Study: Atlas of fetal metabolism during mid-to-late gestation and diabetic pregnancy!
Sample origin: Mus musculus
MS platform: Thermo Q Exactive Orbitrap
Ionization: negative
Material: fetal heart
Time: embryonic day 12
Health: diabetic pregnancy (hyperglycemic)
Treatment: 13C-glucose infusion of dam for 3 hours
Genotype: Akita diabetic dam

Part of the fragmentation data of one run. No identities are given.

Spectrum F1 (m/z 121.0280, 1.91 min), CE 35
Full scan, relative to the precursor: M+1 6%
57.9855 | 14 / 93.0329 | 71 / 108.0204 | 17 / 121.0280 | 999

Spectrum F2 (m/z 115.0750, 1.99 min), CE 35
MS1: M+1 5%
65.5521 | 28 / 81.1957 | 30 / 103.1499 | 30 / 115.0750 | 999

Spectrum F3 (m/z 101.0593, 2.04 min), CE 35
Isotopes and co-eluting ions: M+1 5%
57.0332 | 999 / 59.0124 | 76 / 59.0488 | 208

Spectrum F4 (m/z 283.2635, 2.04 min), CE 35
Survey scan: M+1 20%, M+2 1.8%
283.1402 | 13 / 283.2635 | 999 / 283.3297 | 11

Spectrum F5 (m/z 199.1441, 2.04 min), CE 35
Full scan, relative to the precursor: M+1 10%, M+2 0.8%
128.9954 | 59 / 181.1333 | 999

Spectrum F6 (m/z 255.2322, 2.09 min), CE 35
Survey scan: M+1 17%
255.1143 | 9 / 255.2321 | 999 / 255.2772 | 9 / 255.2866 | 6

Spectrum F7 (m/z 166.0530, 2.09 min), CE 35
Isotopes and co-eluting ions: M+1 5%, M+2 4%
68.9941 | 57 / 69.9976 | 55 / 81.9516 | 999 / 81.9598 | 175 / 82.9591 | 78 / 85.9228 | 62 / 116.9276 | 54 / 139.1102 | 58 / 153.0051 | 291

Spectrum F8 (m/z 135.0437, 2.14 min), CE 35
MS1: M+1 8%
91.0538 | 470 / 93.0333 | 25 / 107.0486 | 23 / 108.0204 | 17 / 122.0360 | 19 / 129.1124 | 15 / 135.0436 | 999

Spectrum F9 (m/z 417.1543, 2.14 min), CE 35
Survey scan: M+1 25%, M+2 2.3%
135.0437 | 999

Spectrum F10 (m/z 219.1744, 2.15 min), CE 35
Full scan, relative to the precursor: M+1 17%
117.0542 | 6 / 133.0643 | 6 / 219.1746 | 999

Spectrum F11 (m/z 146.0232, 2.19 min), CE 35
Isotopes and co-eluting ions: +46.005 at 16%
58.0417 | 294 / 59.0126 | 369 / 73.0280 | 999 / 85.0280 | 500 / 87.0071 | 624 / 98.0265 | 314 / 103.0287 | 553

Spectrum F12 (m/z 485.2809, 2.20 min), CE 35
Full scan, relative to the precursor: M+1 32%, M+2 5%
53.9185 | 11 / 53.9214 | 49 / 485.2810 | 999

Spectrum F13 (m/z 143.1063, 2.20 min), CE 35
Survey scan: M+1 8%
59.0122 | 8 / 73.0281 | 7 / 99.0438 | 6 / 99.0801 | 11 / 143.1062 | 999

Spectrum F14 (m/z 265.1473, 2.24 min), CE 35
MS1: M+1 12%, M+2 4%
85.0278 | 80 / 96.9586 | 673 / 97.0276 | 24 / 265.1470 | 999

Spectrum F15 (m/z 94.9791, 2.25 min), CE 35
76.9685 | 986 / 94.9791 | 999

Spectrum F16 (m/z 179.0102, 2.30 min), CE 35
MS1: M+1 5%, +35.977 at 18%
78.9575 | 197 / 148.9996 | 999 / 179.0101 | 112

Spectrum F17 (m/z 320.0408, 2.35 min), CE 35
69.0688 | 287 / 71.0123 | 355 / 101.0226 | 639 / 121.0280 | 814 / 163.0590 | 584 / 199.0395 | 999 / 217.0750 | 325 / 259.1064 | 517

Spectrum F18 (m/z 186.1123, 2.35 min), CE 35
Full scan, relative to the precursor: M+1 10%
97.0642 | 66 / 123.0798 | 32 / 125.0957 | 999 / 142.1221 | 75 / 168.1017 | 40 / 168.1208 | 33 / 186.1123 | 727

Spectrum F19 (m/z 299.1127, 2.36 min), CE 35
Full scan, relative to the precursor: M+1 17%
135.0437 | 999

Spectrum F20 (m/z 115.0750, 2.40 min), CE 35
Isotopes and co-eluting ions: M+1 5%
56.0331 | 6 / 68.9941 | 19 / 71.0124 | 188 / 71.0488 | 20 / 115.0750 | 999

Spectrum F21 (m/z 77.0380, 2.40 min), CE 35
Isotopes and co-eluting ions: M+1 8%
57.3705 | 959 / 59.9838 | 999

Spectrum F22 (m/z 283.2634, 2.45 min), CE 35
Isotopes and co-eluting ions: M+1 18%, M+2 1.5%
283.1254 | 8 / 283.1566 | 5 / 283.2635 | 999

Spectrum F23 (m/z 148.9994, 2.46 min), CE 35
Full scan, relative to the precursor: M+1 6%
78.9576 | 542 / 96.9680 | 17 / 148.9995 | 999

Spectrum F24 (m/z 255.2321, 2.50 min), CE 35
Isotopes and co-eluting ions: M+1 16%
255.1261 | 12 / 255.1750 | 9 / 255.2320 | 999

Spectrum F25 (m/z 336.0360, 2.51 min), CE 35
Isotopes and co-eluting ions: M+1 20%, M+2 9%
166.0648 | 272 / 214.0322 | 999 / 288.0688 | 45 / 336.0358 | 94

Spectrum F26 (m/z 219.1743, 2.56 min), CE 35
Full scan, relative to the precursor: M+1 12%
87.0073 | 6 / 219.1745 | 999

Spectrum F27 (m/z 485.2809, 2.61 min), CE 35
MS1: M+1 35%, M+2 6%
53.9186 | 10 / 53.9214 | 48 / 242.9827 | 7 / 469.2517 | 6 / 485.2810 | 999

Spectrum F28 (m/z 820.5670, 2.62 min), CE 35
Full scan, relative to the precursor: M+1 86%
74.0324 | 51 / 78.9577 | 253 / 100.9644 | 45 / 124.9996 | 501 / 133.1025 | 49 / 152.9947 | 117 / 163.0152 | 112 / 179.0109 | 112 / 192.0778 | 54 / 253.2158 | 97 / 255.2321 | 969 / 281.2477 | 999 / 491.1923 | 54

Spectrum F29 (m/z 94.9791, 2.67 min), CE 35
76.9685 | 999 / 94.9791 | 967

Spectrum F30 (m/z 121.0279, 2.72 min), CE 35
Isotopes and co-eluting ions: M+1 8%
76.8978 | 13 / 93.0331 | 58 / 108.0200 | 23 / 121.0280 | 999

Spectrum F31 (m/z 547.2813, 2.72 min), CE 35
53.9212 | 48 / 91.2450 | 70 / 485.2811 | 999

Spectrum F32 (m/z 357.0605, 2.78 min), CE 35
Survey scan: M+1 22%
121.0280 | 999 / 181.0649 | 95 / 225.0547 | 47 / 283.2635 | 397

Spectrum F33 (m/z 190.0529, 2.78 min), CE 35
61.0911 | 63 / 79.9559 | 74 / 80.9639 | 90 / 84.0438 | 230 / 96.0805 | 156 / 98.0595 | 328 / 108.8584 | 98 / 112.0389 | 109 / 142.0494 | 647 / 148.0424 | 999 / 190.0523 | 186

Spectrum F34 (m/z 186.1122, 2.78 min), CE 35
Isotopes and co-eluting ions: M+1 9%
97.0643 | 65 / 125.0957 | 999 / 142.1225 | 70 / 168.1020 | 36 / 186.1123 | 780

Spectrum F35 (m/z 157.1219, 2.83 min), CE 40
90.9698 | 286 / 111.0805 | 35 / 113.0594 | 145 / 113.0961 | 35 / 134.9722 | 31 / 157.1222 | 999

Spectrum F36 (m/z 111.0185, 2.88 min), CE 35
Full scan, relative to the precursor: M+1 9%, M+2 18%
67.0175 | 103 / 73.0837 | 30 / 83.0488 | 45 / 111.0185 | 999

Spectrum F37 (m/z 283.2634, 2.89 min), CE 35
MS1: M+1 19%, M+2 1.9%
135.0438 | 5 / 283.2634 | 999

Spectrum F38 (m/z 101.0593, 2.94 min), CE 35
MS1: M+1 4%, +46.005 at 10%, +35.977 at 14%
57.0332 | 999 / 59.0125 | 653 / 59.0236 | 103 / 59.0488 | 95 / 83.8753 | 72 / 87.9552 | 75 / 93.0908 | 86

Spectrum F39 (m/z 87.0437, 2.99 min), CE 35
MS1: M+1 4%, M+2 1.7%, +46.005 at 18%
87.0071 | 6 / 87.0198 | 13 / 87.0436 | 999 / 87.0646 | 19

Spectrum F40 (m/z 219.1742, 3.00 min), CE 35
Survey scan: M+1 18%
87.0074 | 6 / 88.0389 | 12 / 89.0423 | 7 / 147.0844 | 11 / 219.1745 | 999

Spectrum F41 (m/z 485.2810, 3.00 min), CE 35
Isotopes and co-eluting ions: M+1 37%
53.9214 | 51 / 64.9856 | 7 / 232.2456 | 8 / 295.2540 | 8 / 485.2810 | 999

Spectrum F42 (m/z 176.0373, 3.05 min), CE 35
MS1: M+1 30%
51.0548 | 289 / 60.9916 | 999 / 86.0233 | 445 / 134.0347 | 723 / 136.0154 | 410 / 160.9996 | 487

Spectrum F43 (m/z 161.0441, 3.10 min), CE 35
80.9634 | 194 / 91.0495 | 269 / 96.9646 | 356 / 119.0238 | 999 / 120.0179 | 263

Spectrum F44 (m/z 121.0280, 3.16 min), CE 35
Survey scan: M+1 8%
93.0330 | 43 / 108.0202 | 22 / 121.0280 | 999

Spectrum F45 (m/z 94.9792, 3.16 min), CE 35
76.9685 | 999 / 94.9791 | 946

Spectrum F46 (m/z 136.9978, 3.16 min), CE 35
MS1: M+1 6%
65.0130 | 38 / 65.9971 | 999 / 79.9559 | 36 / 93.0078 | 66 / 93.0331 | 49 / 93.0443 | 188 / 94.9791 | 75 / 136.9979 | 815

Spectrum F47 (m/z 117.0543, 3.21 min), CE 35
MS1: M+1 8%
59.0124 | 999 / 60.9916 | 376 / 71.0488 | 54 / 72.9683 | 149 / 73.0280 | 485 / 75.0073 | 36 / 87.0439 | 45 / 99.9242 | 52 / 117.0543 | 556

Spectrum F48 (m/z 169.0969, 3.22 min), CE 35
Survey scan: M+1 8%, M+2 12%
53.0460 | 27 / 71.0123 | 53 / 81.9515 | 43 / 96.9586 | 79 / 125.0335 | 39 / 125.0956 | 66 / 150.9878 | 101 / 169.0969 | 999

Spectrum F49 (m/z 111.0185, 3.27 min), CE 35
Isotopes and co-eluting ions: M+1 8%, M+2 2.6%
67.0176 | 43 / 68.0128 | 28 / 83.0124 | 13 / 111.0186 | 999

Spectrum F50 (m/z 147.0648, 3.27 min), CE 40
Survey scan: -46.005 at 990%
57.0332 | 254 / 59.0124 | 308 / 72.9913 | 172 / 85.0282 | 236 / 87.0072 | 332 / 147.0652 | 999

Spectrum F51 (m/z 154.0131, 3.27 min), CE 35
83.0124 | 231 / 97.9993 | 638 / 111.0073 | 999 / 111.0185 | 493 / 125.0527 | 157

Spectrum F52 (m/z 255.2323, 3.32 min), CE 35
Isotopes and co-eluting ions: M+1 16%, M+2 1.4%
255.0910 | 6 / 255.1197 | 8 / 255.2321 | 999

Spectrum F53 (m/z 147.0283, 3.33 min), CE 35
59.0123 | 361 / 85.0280 | 464 / 87.0078 | 586 / 144.1620 | 435 / 147.0277 | 999

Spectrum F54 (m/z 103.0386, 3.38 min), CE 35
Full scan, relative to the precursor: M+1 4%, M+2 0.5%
57.0332 | 455 / 59.0123 | 30 / 85.0280 | 29 / 101.0226 | 21 / 103.0385 | 999

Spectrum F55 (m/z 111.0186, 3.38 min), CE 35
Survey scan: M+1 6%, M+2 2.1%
64.0009 | 71 / 64.8719 | 71 / 68.9943 | 999 / 69.0331 | 226 / 70.4623 | 79 / 82.2893 | 70 / 91.2451 | 115 / 94.2132 | 77 / 96.5792 | 83 / 97.1621 | 80

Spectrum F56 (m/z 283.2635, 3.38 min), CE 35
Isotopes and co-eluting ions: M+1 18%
283.1509 | 5 / 283.2635 | 999

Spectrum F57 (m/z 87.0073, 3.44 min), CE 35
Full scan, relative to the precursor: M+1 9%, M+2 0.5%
59.0123 | 99 / 59.9838 | 26 / 87.0073 | 999

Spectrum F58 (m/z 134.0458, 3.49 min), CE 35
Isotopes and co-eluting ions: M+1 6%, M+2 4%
79.9560 | 9 / 80.9637 | 305 / 92.0239 | 26 / 107.0348 | 91 / 134.0457 | 999

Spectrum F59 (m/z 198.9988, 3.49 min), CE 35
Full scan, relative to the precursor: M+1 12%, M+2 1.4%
58.9925 | 172 / 68.9943 | 224 / 128.9954 | 999 / 146.9861 | 135 / 181.1333 | 82

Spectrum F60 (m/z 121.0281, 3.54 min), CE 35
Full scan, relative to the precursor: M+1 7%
73.8857 | 13 / 93.0330 | 56 / 100.9670 | 14 / 121.0280 | 999

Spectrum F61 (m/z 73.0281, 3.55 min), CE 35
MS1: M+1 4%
73.0280 | 999

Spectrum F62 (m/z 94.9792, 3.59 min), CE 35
76.9685 | 999 / 94.9791 | 937

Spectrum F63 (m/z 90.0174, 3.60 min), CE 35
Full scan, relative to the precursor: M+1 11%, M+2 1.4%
59.9696 | 85 / 61.0192 | 95 / 82.0960 | 74 / 90.0173 | 999

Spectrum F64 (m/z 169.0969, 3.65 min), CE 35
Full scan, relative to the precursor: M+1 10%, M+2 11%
71.0126 | 52 / 125.0957 | 72 / 169.0969 | 999

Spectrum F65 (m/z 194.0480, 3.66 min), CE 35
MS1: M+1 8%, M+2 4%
75.0071 | 538 / 78.9576 | 265 / 79.8839 | 233 / 80.9633 | 351 / 99.0132 | 352 / 114.9351 | 403 / 136.0059 | 676 / 137.0090 | 845 / 165.0302 | 549 / 176.9276 | 999

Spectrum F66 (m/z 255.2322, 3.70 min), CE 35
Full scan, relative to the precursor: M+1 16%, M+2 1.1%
91.0490 | 6 / 255.2322 | 999

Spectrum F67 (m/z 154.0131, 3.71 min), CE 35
56.0461 | 381 / 93.0329 | 745 / 96.9584 | 596 / 111.0074 | 999 / 111.0190 | 755 / 111.9903 | 419 / 121.0352 | 406

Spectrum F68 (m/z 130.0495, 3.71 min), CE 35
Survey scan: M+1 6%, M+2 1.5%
88.0389 | 999 / 130.0495 | 98

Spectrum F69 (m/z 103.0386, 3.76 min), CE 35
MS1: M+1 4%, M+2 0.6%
57.0332 | 255 / 59.0125 | 999 / 103.0386 | 700

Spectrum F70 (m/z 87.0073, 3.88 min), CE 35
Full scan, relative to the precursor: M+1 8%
59.0123 | 94 / 62.0345 | 43 / 87.0073 | 999

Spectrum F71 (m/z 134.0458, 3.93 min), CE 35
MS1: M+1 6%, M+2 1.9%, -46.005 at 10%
80.9638 | 17 / 92.0239 | 14 / 107.0348 | 95 / 134.0457 | 999

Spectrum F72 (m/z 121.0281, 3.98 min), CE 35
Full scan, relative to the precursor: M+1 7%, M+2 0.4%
86.0791 | 14 / 93.0329 | 67 / 108.0202 | 17 / 121.0280 | 999

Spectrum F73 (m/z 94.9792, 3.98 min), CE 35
76.9685 | 999 / 94.9791 | 863

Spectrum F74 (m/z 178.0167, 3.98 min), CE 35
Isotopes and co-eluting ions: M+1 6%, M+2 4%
70.0284 | 111 / 75.0072 | 10 / 79.9558 | 101 / 80.9637 | 254 / 94.9794 | 14 / 106.9793 | 110 / 114.0546 | 10 / 121.9903 | 27 / 133.9904 | 12 / 150.0216 | 125 / 178.0166 | 999

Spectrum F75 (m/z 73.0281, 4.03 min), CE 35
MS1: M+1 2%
72.9917 | 20 / 73.0280 | 999

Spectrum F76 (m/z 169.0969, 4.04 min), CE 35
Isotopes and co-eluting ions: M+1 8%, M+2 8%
71.0124 | 57 / 81.9517 | 62 / 104.8986 | 29 / 125.0953 | 146 / 169.0969 | 999

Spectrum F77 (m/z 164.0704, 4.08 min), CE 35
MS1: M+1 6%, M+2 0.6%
72.0076 | 323 / 147.0437 | 999 / 164.0703 | 511

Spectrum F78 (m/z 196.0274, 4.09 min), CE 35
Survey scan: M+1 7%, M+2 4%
79.9557 | 54 / 80.9634 | 30 / 88.0386 | 21 / 106.9793 | 72 / 124.0059 | 379 / 152.0009 | 268 / 196.0273 | 999

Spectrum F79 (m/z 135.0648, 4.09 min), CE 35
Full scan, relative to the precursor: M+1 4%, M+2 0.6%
55.0175 | 43 / 69.0331 | 94 / 71.0124 | 80 / 85.0280 | 159 / 87.0437 | 999 / 135.0647 | 138

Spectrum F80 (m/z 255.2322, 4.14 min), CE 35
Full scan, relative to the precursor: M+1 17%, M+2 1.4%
153.8552 | 5 / 255.2320 | 999

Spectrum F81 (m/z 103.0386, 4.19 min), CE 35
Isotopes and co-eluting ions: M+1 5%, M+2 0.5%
59.0124 | 999 / 73.0280 | 110 / 103.0386 | 234

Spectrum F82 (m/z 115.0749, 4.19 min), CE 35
59.0124 | 117 / 68.9941 | 155 / 71.0124 | 999 / 71.0487 | 183 / 76.9980 | 57 / 113.0889 | 55 / 115.0751 | 531

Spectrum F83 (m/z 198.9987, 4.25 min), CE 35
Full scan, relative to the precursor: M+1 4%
58.9924 | 177 / 68.9942 | 285 / 96.9582 | 56 / 124.0056 | 75 / 128.9953 | 999 / 130.9909 | 36 / 146.9860 | 133 / 153.0047 | 37

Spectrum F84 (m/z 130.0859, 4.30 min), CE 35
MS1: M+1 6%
58.0283 | 14 / 88.0389 | 62 / 130.0859 | 999

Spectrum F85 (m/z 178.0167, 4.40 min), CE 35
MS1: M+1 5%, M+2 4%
70.0284 | 106 / 79.9558 | 106 / 80.9636 | 270 / 94.9791 | 12 / 106.9793 | 143 / 114.0543 | 12 / 121.9902 | 25 / 133.9904 | 19 / 134.0341 | 28 / 150.0216 | 134 / 178.0165 | 999

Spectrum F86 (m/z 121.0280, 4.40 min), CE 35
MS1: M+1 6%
77.9955 | 14 / 93.0331 | 59 / 101.8983 | 13 / 107.8638 | 15 / 121.0280 | 999

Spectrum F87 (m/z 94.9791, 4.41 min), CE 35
76.9685 | 999 / 94.9791 | 770

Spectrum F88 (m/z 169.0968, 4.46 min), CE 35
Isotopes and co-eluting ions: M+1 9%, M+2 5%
68.0126 | 18 / 71.0123 | 59 / 82.0281 | 39 / 106.0383 | 16 / 106.9737 | 15 / 125.0342 | 48 / 125.0953 | 63 / 142.0865 | 19 / 169.0969 | 999

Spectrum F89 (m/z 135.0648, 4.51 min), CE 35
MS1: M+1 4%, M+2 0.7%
55.0175 | 72 / 69.0332 | 95 / 71.0124 | 91 / 85.0280 | 165 / 87.0437 | 999 / 92.0239 | 88 / 135.0648 | 149

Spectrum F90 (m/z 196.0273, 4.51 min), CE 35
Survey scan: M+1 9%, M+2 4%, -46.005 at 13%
79.9558 | 55 / 80.9636 | 41 / 106.9792 | 89 / 110.0706 | 61 / 124.0060 | 379 / 152.0010 | 292 / 154.0608 | 34 / 196.0272 | 999

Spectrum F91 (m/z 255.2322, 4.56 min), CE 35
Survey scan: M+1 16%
255.1283 | 13 / 255.2320 | 999 / 255.3223 | 7
